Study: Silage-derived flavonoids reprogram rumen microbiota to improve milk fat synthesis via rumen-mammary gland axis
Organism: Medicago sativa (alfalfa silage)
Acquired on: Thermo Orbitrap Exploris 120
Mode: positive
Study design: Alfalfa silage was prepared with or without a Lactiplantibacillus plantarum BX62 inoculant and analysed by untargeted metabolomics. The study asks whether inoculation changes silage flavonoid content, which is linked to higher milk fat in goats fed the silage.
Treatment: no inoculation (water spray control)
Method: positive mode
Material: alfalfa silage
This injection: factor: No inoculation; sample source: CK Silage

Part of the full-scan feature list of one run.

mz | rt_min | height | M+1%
496.876 | 4.83 | 1.4e6 | 55
651.282 | 4.84 | 3.3e6 | 40
188.128 | 4.84 | 2.9e6 | -
411.327 | 4.84 | 2.8e6 | -
429.319 | 4.84 | 1.7e6 | -
434.324 | 4.84 | 1.5e6 | -
442.296 | 4.84 | 1.4e6 | -
496.340 | 4.84 | 1.2e6 | -
412.342 | 4.84 | 8.4e6 | 31
281.247 | 4.84 | 3.9e6 | 22
393.279 | 4.84 | 2.5e6 | 28
253.252 | 4.84 | 2.4e6 | -
398.305 | 4.85 | 2.3e6 | 36
539.395 | 4.85 | 1.3e6 | 64
85.076 | 4.86 | 8.8e6 | -
394.331 | 4.86 | 4.9e6 | 36
641.510 | 4.86 | 4.8e6 | 45
625.515 | 4.86 | 3.2e6 | 42
327.289 | 4.86 | 3.0e6 | -
449.326 | 4.86 | 1.8e6 | -
556.421 | 4.86 | 1.5e6 | 40
592.291 | 4.86 | 1.4e6 | -
632.444 | 4.86 | 1.4e6 | 49
442.316 | 4.86 | 1.3e6 | 41
433.331 | 4.86 | 5.0e6 | 17
639.494 | 4.86 | 2.4e6 | 43
380.337 | 4.86 | 1.8e6 | -
385.293 | 4.86 | 1.7e6 | -
363.310 | 4.86 | 1.7e6 | -
345.300 | 4.86 | 1.4e6 | -
325.274 | 4.87 | 1.0e7 | 21
279.232 | 4.87 | 8.4e6 | 19
333.240 | 4.87 | 5.9e6 | 21
846.651 | 4.87 | 5.9e6 | 46
1097.492 | 4.87 | 5.4e6 | 79
265.252 | 4.87 | 4.1e6 | 23
829.624 | 4.87 | 3.6e6 | 46
466.350 | 4.87 | 3.0e6 | 54
851.606 | 4.87 | 2.6e6 | 46
356.316 | 4.87 | 2.4e6 | -
704.523 | 4.87 | 2.3e6 | 47
370.332 | 4.87 | 2.2e6 | 35
667.313 | 4.88 | 3.8e6 | 49
243.210 | 4.88 | 3.3e6 | 20
369.347 | 4.88 | 2.5e6 | -
948.720 | 4.88 | 2.2e6 | 62
728.523 | 4.88 | 2.0e6 | -
474.863 | 4.88 | 1.4e6 | -
456.369 | 4.88 | 1.3e6 | -
754.538 | 4.88 | 1.3e6 | 35
623.499 | 4.88 | 5.3e6 | 33
400.306 | 4.88 | 4.2e6 | 28
581.313 | 4.88 | 3.1e6 | 34
383.260 | 4.88 | 2.9e6 | 28
709.478 | 4.88 | 2.6e6 | -
730.538 | 4.88 | 2.4e6 | 54
732.553 | 4.88 | 2.0e6 | 50
381.300 | 4.88 | 2.0e6 | -
438.321 | 4.88 | 1.8e6 | -
426.358 | 4.88 | 1.4e6 | -
525.897 | 4.88 | 1.4e6 | 59
548.242 | 4.88 | 1.4e6 | -
469.368 | 4.88 | 1.4e6 | -
415.283 | 4.88 | 1.2e6 | -
319.263 | 4.89 | 1.0e7 | 23
254.248 | 4.89 | 7.4e6 | 18
537.250 | 4.89 | 6.6e6 | 33
335.258 | 4.89 | 6.5e6 | 22
313.274 | 4.89 | 3.7e6 | -
568.422 | 4.89 | 3.0e6 | 35
460.415 | 4.89 | 2.8e6 | 31
517.384 | 4.89 | 2.7e6 | 59
403.282 | 4.89 | 2.1e6 | -
326.305 | 4.89 | 2.0e6 | -
363.289 | 4.89 | 1.8e6 | -
576.932 | 4.89 | 1.3e6 | 54
319.283 | 4.89 | 1.3e6 | -
342.300 | 4.90 | 5.7e6 | 20
341.268 | 4.90 | 2.0e6 | -
397.295 | 4.90 | 1.3e6 | -
367.263 | 4.90 | 2.7e6 | 32
179.143 | 4.90 | 1.9e6 | -
1030.529 | 4.91 | 3.3e6 | -
103.086 | 4.91 | 2.8e6 | -
363.251 | 4.91 | 1.9e6 | -
526.431 | 4.91 | 1.8e6 | 29
428.337 | 4.91 | 1.3e6 | -
104.107 | 4.91 | 1.2e6 | -
583.415 | 4.92 | 7.9e6 | -
647.573 | 4.92 | 3.7e6 | 48
615.440 | 4.92 | 3.2e6 | -
340.284 | 4.92 | 2.9e6 | 27
346.271 | 4.92 | 2.5e6 | 22
646.541 | 4.92 | 2.4e6 | 30
228.196 | 4.92 | 2.1e6 | -
361.214 | 4.92 | 1.8e6 | -
383.316 | 4.92 | 1.5e6 | -
595.291 | 4.92 | 4.0e6 | 41
365.268 | 4.92 | 4.0e6 | 26
495.370 | 4.92 | 3.8e6 | 56
